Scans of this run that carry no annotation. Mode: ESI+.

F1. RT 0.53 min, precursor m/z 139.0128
# M/Z,RA
78.9968,389
79.0204,79
87.9927,80
88.9911,77
97.0062,1000
99.0015,82
104.9592,114
109.0085,85
118.0154,100
122.9703,143

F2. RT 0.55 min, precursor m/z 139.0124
# M/Z,RA
78.9967,297
79.0211,50
88.9920,130
97.0065,1000
100.9947,73
104.9564,134
108.9949,51
118.0166,53
122.9700,149
123.9781,55

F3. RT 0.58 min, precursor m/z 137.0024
# M/Z,RA
77.9878,211
86.0047,192
86.9932,1000
87.9969,83
95.0085,606
95.9992,763
97.0025,143
104.0129,337
116.0063,143
125.0108,110

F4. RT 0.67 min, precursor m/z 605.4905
# M/Z,RA
137.9219,102
152.9481,497
155.9333,214
170.9575,1000
171.9611,131
188.9702,173
545.4867,735
545.9849,210
566.4832,104
575.4886,97

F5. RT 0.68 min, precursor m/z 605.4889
# M/Z,RA
137.9209,119
152.9463,343
155.9338,226
168.9629,71
170.9572,1000
188.9693,172
247.9324,144
545.4869,605
545.9920,100
575.4931,142

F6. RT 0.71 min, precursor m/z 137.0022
# M/Z,RA
77.9872,177
86.0036,135
86.9935,750
95.0087,939
95.9984,1000
97.0001,75
104.0132,376
108.0109,107
116.0050,105
118.9959,58

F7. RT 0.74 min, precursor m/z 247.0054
# M/Z,RA
90.9022,297
140.9963,179
143.0121,425
143.9844,371
153.8935,250
159.0065,1000
168.9164,219
168.9901,355
186.9283,379
187.0013,655

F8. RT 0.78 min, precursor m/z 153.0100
# M/Z,RA
78.9962,272
97.0078,1000
104.9948,247
108.9898,159
110.0186,165
118.0184,169
123.0089,150
140.9774,308
141.0166,242
141.9868,171

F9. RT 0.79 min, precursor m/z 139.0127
# M/Z,RA
78.9959,503
88.9916,50
95.9838,67
96.9845,47
97.0073,1000
108.9942,43
115.0200,77
118.0178,86
122.9697,209
134.9601,41

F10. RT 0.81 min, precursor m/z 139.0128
# M/Z,RA
78.9961,401
79.0162,49
97.0079,1000
97.9921,77
99.0037,43
108.9909,80
115.0191,53
118.0172,53
120.9916,42
122.9695,232

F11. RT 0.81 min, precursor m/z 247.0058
# M/Z,RA
140.9960,292
143.0133,608
143.9826,505
153.8950,444
159.0062,1000
168.9178,232
168.9940,438
171.9029,319
186.9277,568
187.0024,756

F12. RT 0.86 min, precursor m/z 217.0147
# M/Z,RA
95.0087,351
97.0064,847
106.0101,250
108.9963,262
118.0015,282
127.0062,335
139.0008,246
141.9873,720
157.0129,1000
174.9828,210

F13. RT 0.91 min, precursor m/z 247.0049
# M/Z,RA
124.9991,157
140.9954,357
143.0106,472
143.9838,429
153.8929,332
159.0066,1000
168.9182,518
171.9034,708
186.9282,747
187.0016,999

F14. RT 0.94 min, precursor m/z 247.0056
# M/Z,RA
125.0013,212
143.0121,574
143.9822,511
153.8939,365
159.0071,1000
168.9185,273
168.9904,317
171.9039,448
186.9269,536
187.0025,443

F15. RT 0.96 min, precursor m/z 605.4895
# M/Z,RA
123.9913,129
152.9464,555
155.9348,145
170.9577,1000
188.9696,210
247.9365,146
545.4865,896
545.9925,289
565.9658,225
575.4901,230

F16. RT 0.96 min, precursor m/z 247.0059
# M/Z,RA
125.0007,162
143.0131,245
143.9840,298
153.8941,146
159.0079,1000
168.9173,224
171.9039,333
186.9275,427
187.0022,562
189.9123,190

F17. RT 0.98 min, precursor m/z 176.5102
# M/Z,RA
76.9975,66
77.9873,62
86.0035,271
86.9944,87
95.0087,1000
96.0004,124
104.0142,475
116.0053,343
125.0101,196
146.0078,207

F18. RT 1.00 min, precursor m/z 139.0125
# M/Z,RA
78.9968,277
79.0222,230
86.9970,55
88.9786,65
88.9927,176
97.0076,1000
115.0173,58
118.0207,72
122.9678,158
123.9748,55

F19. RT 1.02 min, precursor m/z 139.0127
# M/Z,RA
78.9947,292
79.0200,49
95.0098,46
96.0070,43
97.0071,1000
97.9903,42
118.0162,56
120.9918,42
122.9673,73
123.9771,63

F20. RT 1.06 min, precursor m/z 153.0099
# M/Z,RA
78.9961,256
97.0066,1000
101.0139,111
110.0185,164
118.0170,275
123.0091,217
132.0144,105
140.9802,253
141.0166,253
141.9868,148

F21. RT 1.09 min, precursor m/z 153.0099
# M/Z,RA
78.9963,276
97.0065,1000
101.0135,272
104.9944,159
110.0193,218
123.0063,169
138.9995,173
140.9791,351
141.0143,215
141.9893,207

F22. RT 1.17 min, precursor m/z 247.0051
# M/Z,RA
140.9941,130
143.0119,326
143.9845,363
153.8936,139
159.0068,1000
168.9163,282
168.9904,259
171.9037,290
186.9281,625
187.0038,517

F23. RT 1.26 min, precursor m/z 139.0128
# M/Z,RA
78.9960,367
79.0224,77
88.9907,92
97.0077,1000
99.0018,104
104.9577,76
109.0108,52
118.0187,55
122.9678,147
123.9781,66

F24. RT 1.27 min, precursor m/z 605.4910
# M/Z,RA
137.9277,130
152.9482,325
155.9326,192
168.9610,143
170.9567,537
173.9458,98
188.9616,109
489.4845,167
545.4888,1000
545.9955,157

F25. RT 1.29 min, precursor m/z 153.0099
# M/Z,RA
78.9971,493
97.0076,1000
101.0146,139
104.9927,170
108.9898,241
110.0208,185
118.0188,168
123.0077,351
140.9774,315
141.0152,177

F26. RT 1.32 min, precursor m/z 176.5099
# M/Z,RA
76.9973,50
86.0028,279
86.9934,122
95.0089,1000
96.0015,151
104.0140,521
105.0129,39
116.0055,268
125.0103,221
146.0068,119

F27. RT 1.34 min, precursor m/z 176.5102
# M/Z,RA
76.9965,40
86.0027,262
86.9933,93
95.0089,1000
96.0027,132
104.0143,458
107.0010,35
116.0054,337
125.0103,151
146.0077,129

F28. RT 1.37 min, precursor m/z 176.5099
# M/Z,RA
76.9971,55
86.0029,264
86.9930,48
95.0089,1000
95.9999,164
104.0143,406
107.0016,60
116.0055,340
125.0110,183
146.0074,133

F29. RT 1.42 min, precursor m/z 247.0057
# M/Z,RA
125.0010,180
143.0115,354
143.9829,183
153.8967,184
159.0067,1000
168.9157,236
168.9890,217
171.9042,435
186.9286,625
187.0013,653

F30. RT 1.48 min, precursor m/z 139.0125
# M/Z,RA
78.9959,323
79.0179,168
86.9926,78
88.9919,127
94.9696,81
97.0072,1000
104.9580,104
105.9681,79
108.9906,85
118.0165,148

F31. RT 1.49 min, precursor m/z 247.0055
# M/Z,RA
90.9016,232
143.0106,483
143.9817,307
159.0073,1000
168.9182,323
168.9924,327
171.9032,264
186.9279,461
187.0015,884
189.9155,347

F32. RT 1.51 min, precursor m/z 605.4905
# M/Z,RA
152.9467,578
155.9341,373
170.9567,1000
172.9526,135
188.9688,347
453.9455,141
536.4847,151
545.4876,602
545.9902,306
575.4860,394

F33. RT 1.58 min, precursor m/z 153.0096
# M/Z,RA
78.9954,442
79.0204,175
97.0070,1000
101.0137,299
104.9948,321
110.0161,300
118.0159,238
123.0113,194
140.9786,496
141.0162,503

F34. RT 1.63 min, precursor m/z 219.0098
# M/Z,RA
97.0080,121
99.0015,184
122.9859,107
134.9568,107
140.9961,279
143.9312,202
143.9831,542
150.9551,96
158.9544,393
159.0068,1000

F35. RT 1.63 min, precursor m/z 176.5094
# M/Z,RA
76.9975,73
86.0030,345
86.9937,101
95.0088,1000
96.0017,168
104.0141,542
107.0021,48
116.0057,315
125.0103,170
146.0075,197

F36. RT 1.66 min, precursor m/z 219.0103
# M/Z,RA
88.9924,67
97.0059,112
123.0256,54
143.9276,96
143.9823,418
144.9901,67
145.9775,160
158.9531,170
159.0074,1000
219.0101,289

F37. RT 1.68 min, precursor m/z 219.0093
# M/Z,RA
87.0100,90
97.0060,94
140.9973,87
143.9295,106
143.9833,514
157.0157,90
158.9528,281
159.0076,1000
203.9846,83
219.0069,171

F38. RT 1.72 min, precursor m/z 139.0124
# M/Z,RA
78.9961,779
80.9954,66
88.9931,93
95.0090,153
95.9979,102
97.0072,1000
108.9908,86
109.0122,104
115.0188,67
122.9684,121

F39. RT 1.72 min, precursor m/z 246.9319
# M/Z,RA
125.0007,333
143.0121,618
143.9836,298
153.8931,480
159.0064,1000
168.9195,340
168.9915,361
171.9051,920
186.9277,844
187.0018,904

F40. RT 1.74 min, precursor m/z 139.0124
# M/Z,RA
78.9983,169
79.0211,92
86.9922,81
88.9942,85
95.0097,269
97.0073,1000
108.9894,138
122.9698,128
123.9774,91
125.9583,64

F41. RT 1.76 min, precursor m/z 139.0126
# M/Z,RA
78.9959,411
79.0207,98
88.9925,72
95.9998,65
97.0071,1000
104.0112,53
109.0124,87
118.0170,43
122.9680,56
123.9763,46

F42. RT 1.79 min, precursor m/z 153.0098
# M/Z,RA
78.9961,210
79.0210,100
97.0075,1000
104.9935,113
108.9899,112
110.0204,128
118.0163,132
139.0021,143
140.9783,270
141.0129,138

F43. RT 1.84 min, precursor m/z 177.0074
# M/Z,RA
86.0036,338
86.9925,94
95.0086,1000
96.0068,196
104.0141,546
105.0127,153
116.0059,188
117.0031,173
118.0011,98
126.0084,144

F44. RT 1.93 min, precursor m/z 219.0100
# M/Z,RA
97.0063,102
125.9734,86
134.9556,102
140.9976,201
143.9301,93
143.9831,551
146.0952,94
158.9514,90
159.0071,1000
163.9841,63

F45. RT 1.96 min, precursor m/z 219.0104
# M/Z,RA
90.9409,101
97.0068,101
121.9126,109
140.9979,215
143.9300,91
143.9832,378
152.9668,122
157.0157,170
159.0066,1000
168.9473,82

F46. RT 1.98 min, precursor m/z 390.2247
# M/Z,RA
84.0798,687
86.0956,936
102.0919,502
150.0909,524
197.1654,842
215.1766,723
225.1589,510
242.1006,713
259.1283,1000
372.2100,442

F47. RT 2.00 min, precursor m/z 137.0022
# M/Z,RA
77.9844,148
86.0048,189
86.9932,862
87.9302,81
95.0093,1000
95.9989,509
104.0140,382
107.0027,75
116.0059,256
120.9679,59

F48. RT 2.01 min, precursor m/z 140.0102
# M/Z,RA
78.9989,289
83.9915,96
97.0065,1000
98.0044,101
99.0051,260
103.9519,94
108.9613,98
112.0017,131
124.9616,312
125.0007,128

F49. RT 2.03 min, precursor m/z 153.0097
# M/Z,RA
78.9960,289
97.0068,1000
101.0150,213
109.0138,228
118.0161,273
123.0095,188
140.9775,141
141.0162,408
141.9868,129
142.9955,124

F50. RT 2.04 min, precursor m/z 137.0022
# M/Z,RA
76.9972,66
77.9880,314
86.0024,192
86.9919,986
95.0088,1000
95.9981,542
97.0021,68
99.0055,59
104.0144,549
116.0029,54

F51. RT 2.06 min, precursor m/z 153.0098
# M/Z,RA
78.9964,196
97.0071,1000
101.0150,249
104.9925,110
108.9905,110
110.0185,232
123.0078,252
140.9824,186
141.0163,193
141.9859,226

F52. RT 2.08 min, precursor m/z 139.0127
# M/Z,RA
78.9963,269
79.0228,130
87.9929,79
88.9932,87
95.0095,94
97.0076,1000
99.0087,52
101.0060,60
122.9701,62
123.9776,45

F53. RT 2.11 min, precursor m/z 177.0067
# M/Z,RA
86.0034,352
87.0007,103
95.0092,1000
96.0062,347
104.0142,644
105.0115,120
116.0053,330
117.0029,194
125.0103,127
146.0061,116

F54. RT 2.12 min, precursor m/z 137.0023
# M/Z,RA
76.9979,56
77.9873,300
86.0032,455
86.9921,666
87.9285,92
87.9938,116
95.0089,1000
95.9997,631
97.0020,181
104.0147,610

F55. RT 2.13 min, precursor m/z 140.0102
# M/Z,RA
97.0082,1000
99.0047,664
110.0133,278
115.0210,114
118.0168,101
119.0131,98
122.9871,96
124.9637,199
125.9591,87
125.9745,106

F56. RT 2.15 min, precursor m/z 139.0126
# M/Z,RA
78.9958,283
79.0198,117
86.9905,62
95.0082,74
97.0073,1000
99.0027,56
100.9928,60
104.0120,57
108.9897,84
122.9693,113

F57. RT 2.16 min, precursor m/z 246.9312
# M/Z,RA
90.9025,303
143.0111,272
143.9829,349
153.8932,416
159.0064,1000
168.9185,452
168.9917,278
171.9049,688
186.9282,728
187.0019,821

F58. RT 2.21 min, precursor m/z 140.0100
# M/Z,RA
78.9952,365
80.9921,361
96.0147,94
97.0084,1000
99.0043,492
101.9947,111
109.9424,85
110.0052,156
124.9697,215
125.0017,91

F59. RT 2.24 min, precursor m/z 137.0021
# M/Z,RA
76.9975,131
77.9874,290
86.0027,269
86.9928,1000
95.0097,880
95.9969,680
97.0043,175
104.0153,616
116.0052,312
125.0119,122

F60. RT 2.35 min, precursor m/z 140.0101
# M/Z,RA
79.0227,134
95.9997,128
97.0077,1000
99.0016,583
106.9912,246
109.0001,231
110.0102,441
116.9663,126
119.0135,138
127.9566,143

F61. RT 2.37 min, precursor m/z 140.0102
# M/Z,RA
78.9841,107
88.9930,117
97.0086,1000
99.0013,202
107.0099,109
109.9596,112
110.0127,318
119.0162,198
120.9850,108
124.9637,395

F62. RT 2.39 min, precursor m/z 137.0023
# M/Z,RA
86.0012,216
86.9925,812
87.9288,55
95.0088,1000
95.9988,688
102.9517,55
104.0138,420
107.0256,39
116.0038,78
118.9476,43

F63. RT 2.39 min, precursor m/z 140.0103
# M/Z,RA
78.9952,673
80.9917,488
89.9919,343
95.0097,379
97.0088,1000
99.0026,617
104.9543,321
119.0118,319
124.9668,342
125.0004,261

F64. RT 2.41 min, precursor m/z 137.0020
# M/Z,RA
77.9876,312
86.0034,451
86.9931,692
91.9863,70
95.0092,1000
95.9984,740
104.0139,400
116.0058,262
118.9500,62
125.0093,77

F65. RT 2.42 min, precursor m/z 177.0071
# M/Z,RA
86.0034,232
86.9961,109
95.0091,1000
96.0061,219
97.0036,100
104.0140,332
105.0123,179
116.0056,214
117.0037,91
125.0113,105

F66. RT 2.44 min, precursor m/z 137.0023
# M/Z,RA
76.9977,97
77.9867,179
86.0029,310
86.9935,632
95.0089,1000
95.9978,728
97.0052,137
102.9539,72
104.0143,420
125.0102,94

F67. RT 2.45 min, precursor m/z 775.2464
# M/Z,RA
83.0469,97
85.0277,277
111.0443,172
127.0407,76
129.0548,120
147.0439,1000
171.0654,599
275.0901,125
335.1145,388
336.1190,75

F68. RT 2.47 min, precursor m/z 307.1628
# M/Z,RA
74.9304,143
143.0081,43
152.9451,68
170.9573,74
171.0103,66
171.9046,107
186.9354,124
188.9660,58
189.8548,46
307.1621,1000

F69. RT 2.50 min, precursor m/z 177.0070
# M/Z,RA
86.0024,105
86.9942,120
95.0092,1000
96.0056,287
97.0031,130
104.0142,539
105.0126,238
116.0059,293
117.0043,113
118.0022,98

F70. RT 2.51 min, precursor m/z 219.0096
# M/Z,RA
90.9459,45
99.0083,102
108.9689,51
122.9863,101
140.9983,105
143.9296,114
143.9845,417
145.9802,138
158.9529,145
159.0081,1000

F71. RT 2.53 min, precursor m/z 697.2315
# M/Z,RA
83.0493,66
111.0456,31
119.0497,35
147.0441,1000
148.0473,139
163.0767,43
191.0701,389
192.0751,31
293.1026,289
337.1307,107

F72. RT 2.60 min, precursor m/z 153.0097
# M/Z,RA
78.9961,456
88.9932,123
97.0071,1000
104.9909,111
110.0180,130
122.9707,96
139.0011,105
140.9790,171
141.0155,286
141.9872,161

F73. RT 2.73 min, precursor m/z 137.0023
# M/Z,RA
77.9865,182
86.0034,260
86.9929,677
87.9284,69
95.0085,1000
95.9982,842
97.0020,50
104.0138,512
107.0041,44
116.0038,144

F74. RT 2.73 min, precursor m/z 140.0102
# M/Z,RA
78.9954,370
88.9913,196
97.0090,1000
99.0042,828
106.9885,121
108.9495,125
124.0253,108
124.9635,207
125.0019,157
125.9780,138

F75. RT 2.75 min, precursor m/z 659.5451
# M/Z,RA
109.1013,288
121.1008,519
123.1167,218
133.1003,220
135.1167,383
147.1167,230
149.1333,292
533.4735,305
551.4855,1000
552.4890,265

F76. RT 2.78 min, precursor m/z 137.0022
# M/Z,RA
77.9866,181
86.0021,159
86.9920,580
87.9275,48
95.0087,1000
95.9989,598
97.0038,152
99.0068,51
104.0145,432
116.0053,122

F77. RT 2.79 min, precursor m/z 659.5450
# M/Z,RA
109.0991,329
121.0998,616
135.1153,352
147.1175,355
149.1338,426
163.1494,304
189.1659,280
533.4718,315
551.4811,1000
552.4716,426

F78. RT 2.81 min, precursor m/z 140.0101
# M/Z,RA
78.9962,329
88.0007,115
88.9915,107
97.0083,782
99.0025,1000
104.9590,101
108.9665,148
119.0021,259
124.9645,328
125.9489,101

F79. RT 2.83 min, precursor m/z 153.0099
# M/Z,RA
78.9959,300
97.0073,1000
101.0156,123
104.9968,132
106.9743,146
110.0164,91
118.9857,124
127.0005,128
140.9800,197
141.0251,91

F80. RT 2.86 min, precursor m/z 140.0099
# M/Z,RA
78.9983,243
80.9917,287
88.9908,207
97.0080,1000
99.0002,379
101.9984,250
107.0172,120
115.0203,144
117.0149,294
124.9600,237

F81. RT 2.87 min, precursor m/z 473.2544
# M/Z,RA
130.0617,106
144.0804,135
171.0909,189
185.1073,319
217.0966,1000
218.0988,152
257.1666,249
381.1950,113
401.1963,249
473.2546,394

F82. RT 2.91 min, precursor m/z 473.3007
# M/Z,RA
178.0770,21
185.1096,11
204.0676,18
205.0779,19
222.0975,10
265.1175,85
266.1271,128
277.1178,15
412.2588,27
473.3027,1000

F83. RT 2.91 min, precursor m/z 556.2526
# M/Z,RA
147.1135,61
161.1350,52
175.1493,140
221.0749,52
245.1070,47
290.0611,84
303.1105,51
399.2218,59
528.2653,126
556.2568,1000

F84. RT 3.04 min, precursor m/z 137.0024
# M/Z,RA
76.9968,52
77.9861,143
86.0034,245
86.9929,761
95.0086,1000
95.9987,705
97.0050,90
102.9538,46
104.0140,399
116.0072,167

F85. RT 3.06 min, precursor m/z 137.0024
# M/Z,RA
77.0004,114
77.9875,427
86.0036,209
86.9925,657
95.0091,1000
95.9991,511
97.0016,91
104.0142,410
116.0058,129
125.0100,86

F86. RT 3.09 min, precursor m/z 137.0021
# M/Z,RA
77.9870,559
86.0024,396
86.9929,834
95.0088,988
95.9988,1000
104.0142,583
116.0069,133
118.9472,67
120.9610,88
125.0111,155

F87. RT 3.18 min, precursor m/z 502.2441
# M/Z,RA
190.0489,134
204.0630,219
288.0884,143
294.0584,344
420.2159,230
438.2293,212
466.2239,237
484.2351,1000
485.2399,157
502.2466,323

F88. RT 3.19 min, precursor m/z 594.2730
# M/Z,RA
216.0647,257
308.0765,204
406.2382,755
407.2415,183
424.2484,194
452.2437,477
498.2503,1000
499.2516,234
516.2591,959
517.2650,206

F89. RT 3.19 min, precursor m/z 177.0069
# M/Z,RA
86.0034,348
86.9927,145
87.9950,128
95.0088,1000
96.0053,397
97.0013,226
104.0137,527
105.0104,153
116.0059,379
117.0044,198

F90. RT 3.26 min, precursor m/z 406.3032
# M/Z,RA
81.0696,1000
95.0875,504
107.0852,369
121.1014,670
147.0321,375
147.1157,511
149.1284,507
207.1383,431
229.1187,422
387.2571,540

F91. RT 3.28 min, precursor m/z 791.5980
# M/Z,RA
172.9969,5
271.1958,6
404.2845,15
404.7895,10
773.5919,13
774.5876,5
791.6038,1000

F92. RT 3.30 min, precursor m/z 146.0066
# M/Z,RA
72.9359,199
86.9932,751
90.9484,194
95.0091,1000
95.9984,146
104.0143,445
116.0012,172
125.0109,233
134.9177,638
136.9180,179

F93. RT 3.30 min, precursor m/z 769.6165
# M/Z,RA
107.0848,313
121.1008,265
135.1172,466
147.1183,263
149.1337,259
625.5381,297
643.5486,1000
644.5486,513
661.5562,449
679.5713,269

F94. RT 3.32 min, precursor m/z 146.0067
# M/Z,RA
70.9565,438
86.9926,875
88.9717,375
95.0089,723
95.9967,759
104.0147,1000
108.9570,239
116.9083,323
134.9196,288
136.9142,217

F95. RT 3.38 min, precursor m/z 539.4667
# M/Z,RA
81.0700,484
95.0838,500
107.0851,593
109.1005,1000
121.1021,582
123.1162,562
133.1012,446
149.1324,826
161.1343,447
467.4266,464

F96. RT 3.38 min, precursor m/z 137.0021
# M/Z,RA
77.9869,238
79.0215,50
86.0027,272
86.9942,483
95.0093,1000
95.9987,458
99.0047,115
104.0150,358
116.0054,128
125.0086,72

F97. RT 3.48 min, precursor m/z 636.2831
# M/Z,RA
189.1645,330
191.1799,365
216.0656,634
262.0714,379
308.0770,280
406.2393,567
452.2451,393
466.2601,298
498.2517,1000
558.2732,868

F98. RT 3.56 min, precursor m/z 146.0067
# M/Z,RA
72.9366,305
76.9968,271
77.9832,354
86.0018,373
90.9474,230
95.0098,1000
96.0000,290
103.9774,189
120.9646,235
134.9217,285

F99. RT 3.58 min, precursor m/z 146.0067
# M/Z,RA
72.9356,417
86.0057,283
86.9916,398
90.9468,418
95.0093,865
96.0005,1000
104.0150,662
115.9840,201
116.9105,201
134.9193,527

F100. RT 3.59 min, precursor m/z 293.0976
# M/Z,RA
153.0548,584
167.0685,225
184.0031,285
190.0385,530
202.0151,282
209.0137,196
227.0246,630
231.0164,198
233.0941,568
245.0321,1000

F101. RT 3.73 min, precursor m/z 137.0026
# M/Z,RA
77.9866,221
86.0021,242
86.9934,698
87.9952,117
95.0096,1000
95.9987,765
97.9978,57
104.0140,353
116.9956,62
125.0082,64

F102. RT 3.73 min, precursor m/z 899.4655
# M/Z,RA
176.0343,289
189.1660,479
190.1691,234
191.1777,183
367.1894,296
384.2187,663
385.1997,1000
402.2320,542
406.2371,207
498.2515,197

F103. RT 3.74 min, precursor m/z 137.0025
# M/Z,RA
76.9964,68
77.9887,257
86.0017,281
86.9916,547
87.9906,115
95.0091,1000
95.9982,735
97.0018,52
104.0139,318
116.0063,103

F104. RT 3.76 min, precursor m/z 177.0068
# M/Z,RA
86.0042,273
86.9961,218
95.0091,1000
96.0054,281
97.0032,105
104.0151,391
105.0126,98
116.0065,236
117.0042,108
117.9989,183

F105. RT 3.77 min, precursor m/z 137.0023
# M/Z,RA
77.9853,171
86.0039,331
86.9922,555
95.0087,1000
95.9984,542
97.0043,109
104.0139,335
108.0130,70
116.0098,89
125.0110,92

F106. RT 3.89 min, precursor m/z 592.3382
# M/Z,RA
216.0656,668
279.1052,246
406.2386,385
466.2584,1000
467.2625,304
468.2670,256
469.2781,276
529.2982,527
532.3194,365
592.3416,527

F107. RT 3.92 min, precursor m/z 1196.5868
# M/Z,RA
548.2649,132
549.2663,49
551.2823,132
608.2870,1000
609.2898,514
610.2910,145
611.3048,916
612.3063,243
613.3123,42
614.3233,58

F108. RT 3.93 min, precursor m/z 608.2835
# M/Z,RA
93.0708,29
157.1060,30
217.0692,43
217.1235,29
329.1416,33
354.1281,27
536.7974,31
548.2701,167
549.2671,56
608.2845,1000

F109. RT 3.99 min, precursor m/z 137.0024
# M/Z,RA
80.0110,73
86.0026,79
86.9915,383
95.0089,1000
95.9980,621
104.0143,572
105.0150,88
116.0036,249
120.9577,75
125.0097,72

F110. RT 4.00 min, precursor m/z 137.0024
# M/Z,RA
76.9999,163
82.9137,117
86.0007,347
86.9922,679
95.0089,1000
95.9976,619
97.0034,125
99.0005,135
104.0129,569
116.0068,385

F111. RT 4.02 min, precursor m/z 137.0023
# M/Z,RA
76.9987,139
77.9856,203
85.9229,107
86.0033,440
86.9932,604
95.0082,867
95.9975,1000
99.9773,104
104.0142,526
109.9872,142

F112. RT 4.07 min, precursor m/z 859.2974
# M/Z,RA
176.0345,36
384.2177,58
385.2196,24
441.0715,25
441.1451,1000
442.1493,243
443.1425,172

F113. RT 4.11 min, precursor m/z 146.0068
# M/Z,RA
70.9556,125
72.9342,209
86.9894,510
94.9291,138
95.0090,542
96.0004,120
104.0138,1000
107.0028,156
116.0091,118
136.9165,158

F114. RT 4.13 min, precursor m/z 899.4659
# M/Z,RA
176.0346,349
189.1635,192
190.1703,101
191.1790,170
367.1914,153
384.2178,1000
385.2065,545
386.2067,91
402.2285,192
406.2381,79

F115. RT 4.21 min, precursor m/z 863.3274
# M/Z,RA
199.0168,22
220.9984,24
226.9939,22
227.9946,36
330.0705,34
443.1611,1000
444.1655,277
445.1604,178

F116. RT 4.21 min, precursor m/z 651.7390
# M/Z,RA
199.0156,645
201.0127,236
226.9952,1000
227.9929,670
228.9963,246
330.0709,369
391.0986,287
393.0992,214
409.1105,223
411.1068,244

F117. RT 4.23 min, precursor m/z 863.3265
# M/Z,RA
199.0175,21
220.9972,30
226.9940,33
227.9931,48
375.1226,20
443.1614,1000
444.1656,261
445.1606,169
446.1593,21

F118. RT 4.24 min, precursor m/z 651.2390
# M/Z,RA
199.0124,416
201.0145,210
221.1528,195
226.9939,1000
227.9926,373
293.0150,240
330.0770,282
391.0998,245
393.0860,278
477.1332,300

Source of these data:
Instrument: Maxis II HD Bruker q-TOF
Study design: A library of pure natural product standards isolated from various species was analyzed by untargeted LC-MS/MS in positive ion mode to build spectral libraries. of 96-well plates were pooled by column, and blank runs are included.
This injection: run type: standard
Study: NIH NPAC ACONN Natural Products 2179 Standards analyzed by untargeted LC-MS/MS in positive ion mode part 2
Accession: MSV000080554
